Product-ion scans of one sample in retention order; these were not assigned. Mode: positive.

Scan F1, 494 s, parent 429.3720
WEAK, ≤ 20 %: 109.1014, 123.1169, 137.0959, 149.0959, 163.1115, 175.1116, 177.0907, 187.1118, 189.1271, 191.1062, 201.1270, 205.1220, 215.1428, 219.1376, 233.1529, 247.1685, 289.2158, 303.2316, 401.3398, 411.3616, 429.3715
STRONG, > 20 %: 165.0908

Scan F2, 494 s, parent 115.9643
WEAK, ≤ 20 %: 116.0706
STRONG, > 20 %: 115.9642, 116.1072, 116.1435

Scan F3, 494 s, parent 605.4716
WEAK, ≤ 20 %: 108.1094, 109.1015, 227.2007, 311.2575, 333.2405, 349.2373, 351.2507, 474.7551, 532.2545, 559.5111, 601.3520
STRONG, > 20 %: 295.2238, 605.4742

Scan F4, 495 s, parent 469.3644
WEAK, ≤ 20 %: 204.8681, 228.2587, 399.3813, 458.7531
STRONG, > 20 %: 329.1721, 469.3714

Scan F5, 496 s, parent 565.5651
WEAK, ≤ 20 %: 282.2472, 299.3052, 327.3369
STRONG, > 20 %: 281.2946, 282.2786, 309.3265, 310.3098

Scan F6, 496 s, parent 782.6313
WEAK, ≤ 20 %: 184.0726
STRONG, > 20 %: 227.2002

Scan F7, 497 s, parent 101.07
WEAK, ≤ 20 %: 101.0350, 101.0792, 101.1076, 101.1155
STRONG, > 20 %: 101.0713

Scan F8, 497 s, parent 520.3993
WEAK, ≤ 20 %: 109.1013, 121.1012, 135.1167, 149.0595, 149.1322
STRONG, > 20 %: 105.0337, 163.0751, 323.2937

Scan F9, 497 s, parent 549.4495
WEAK, ≤ 20 %: 121.9115, 179.7881, 211.0593, 216.8345, 266.0199, 268.7278, 282.6871, 439.6939
STRONG, > 20 %: 199.1684, 200.1719, 321.2404, 549.4516

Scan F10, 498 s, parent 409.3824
WEAK, ≤ 20 %: 105.0702, 119.0856, 151.1478, 159.1168, 173.1325, 187.1479, 201.1635, 215.1788, 243.2108, 245.2263, 259.2416, 285.2572
STRONG, > 20 %: 107.0857, 109.1014, 121.1012, 123.1169, 133.1009, 135.1166, 137.1322, 147.1168, 149.1323, 161.1320, 163.1479, 175.1478, 177.1636, 189.1636, 191.1791, 203.1792, 205.1945, 217.1949, 229.1950, 231.2104, 257.0442, 257.2259, 271.2414, 409.3879

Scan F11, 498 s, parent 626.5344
WEAK, ≤ 20 %: 109.1015, 121.1012, 123.1167, 135.1168, 149.1322, 237.2217, 239.1841, 245.2252, 263.2352
STRONG, > 20 %: 311.2572, 337.2729, 573.4870

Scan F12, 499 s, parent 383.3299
WEAK, ≤ 20 %: 107.0855, 109.1016, 121.1013, 129.9577, 131.0844, 131.9028, 133.1013, 135.1169, 159.1170, 175.1116, 185.1316, 247.2415, 301.7467, 365.3207
STRONG, > 20 %: 177.1279, 383.3301

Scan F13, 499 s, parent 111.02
STRONG, > 20 %: 106.0151

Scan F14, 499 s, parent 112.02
STRONG, > 20 %: 100.9572, 104.9519

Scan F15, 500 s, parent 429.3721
WEAK, ≤ 20 %: 109.1015, 137.0960, 139.0752, 149.0959, 175.1115, 177.0907, 179.1064, 187.1115, 189.1267, 191.1063, 201.1272, 205.1220, 215.1427, 219.1375, 233.1536, 247.1692, 289.2166, 303.2302, 401.3394, 429.3707
STRONG, > 20 %: 163.1115, 165.0908

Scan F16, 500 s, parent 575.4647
WEAK, ≤ 20 %: 263.1044, 276.9716, 329.8050, 550.7762
STRONG, > 20 %: 265.1763, 319.2237, 575.4709

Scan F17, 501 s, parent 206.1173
WEAK, ≤ 20 %: 116.0529, 122.0711, 123.0438, 149.0598, 165.0905, 165.1130, 189.0908
STRONG, > 20 %: 191.1428, 206.1175

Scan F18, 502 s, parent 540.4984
WEAK, ≤ 20 %: 101.0601, 133.1013, 175.1114, 193.1219, 211.1324, 252.2677, 264.2680, 268.2624
STRONG, > 20 %: 238.2524, 250.2525

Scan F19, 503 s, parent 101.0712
WEAK, ≤ 20 %: 101.0792
STRONG, > 20 %: 101.0349, 101.0713, 101.1076

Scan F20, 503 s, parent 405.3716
WEAK, ≤ 20 %: 106.9254, 111.0807, 119.9311, 127.0757, 149.0232, 153.0914, 167.1070, 181.1218, 195.1381, 209.1527, 223.1690, 265.2142
STRONG, > 20 %: 139.0750, 405.3724

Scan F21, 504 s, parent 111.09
WEAK, ≤ 20 %: 102.9566
STRONG, > 20 %: 111.0919

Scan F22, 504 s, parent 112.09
WEAK, ≤ 20 %: 100.9570
STRONG, > 20 %: 112.0872

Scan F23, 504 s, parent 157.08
WEAK, ≤ 20 %: 115.0871, 139.1120
STRONG, > 20 %: 115.9643, 133.9745, 157.0837

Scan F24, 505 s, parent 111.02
STRONG, > 20 %: 102.9563

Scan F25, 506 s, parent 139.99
WEAK, ≤ 20 %: 123.0553, 123.0917, 139.9879
STRONG, > 20 %: 116.9721, 122.0714

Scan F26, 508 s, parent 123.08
WEAK, ≤ 20 %: 108.0553
STRONG, > 20 %: 123.0795

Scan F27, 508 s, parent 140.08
WEAK, ≤ 20 %: 112.0870, 123.0553, 123.0916
STRONG, > 20 %: 116.9721, 122.0714, 140.0817

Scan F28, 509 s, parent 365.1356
WEAK, ≤ 20 %: 185.0419, 240.2123
STRONG, > 20 %: 203.0520, 365.1387

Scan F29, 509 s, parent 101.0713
STRONG, > 20 %: 101.0349, 101.0713, 101.1076

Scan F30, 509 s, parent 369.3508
WEAK, ≤ 20 %: 111.1170, 137.1326, 151.1482, 159.1169, 177.1632, 187.1481, 193.1949, 205.1952, 219.2097, 229.1943, 233.2256, 273.2572, 301.2882
STRONG, > 20 %: 105.0700, 107.0857, 109.1015, 119.0855, 121.1013, 123.1169, 133.1010, 135.1167, 147.1166, 149.1324, 161.1323, 163.1479, 175.1479, 189.1636, 201.1634, 203.1793, 215.1790, 217.1946, 243.2101, 257.2263, 259.2418, 287.2734, 369.3510

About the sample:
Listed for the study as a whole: Homo sapiens, Felis catus
Acquired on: qExactive
Study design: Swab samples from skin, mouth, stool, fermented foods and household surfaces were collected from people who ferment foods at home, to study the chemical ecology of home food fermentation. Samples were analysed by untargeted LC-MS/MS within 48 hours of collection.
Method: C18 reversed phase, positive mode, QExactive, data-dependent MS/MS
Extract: 70% methanol swab extract
Dataset: Fermentation Festival Samples GNPS
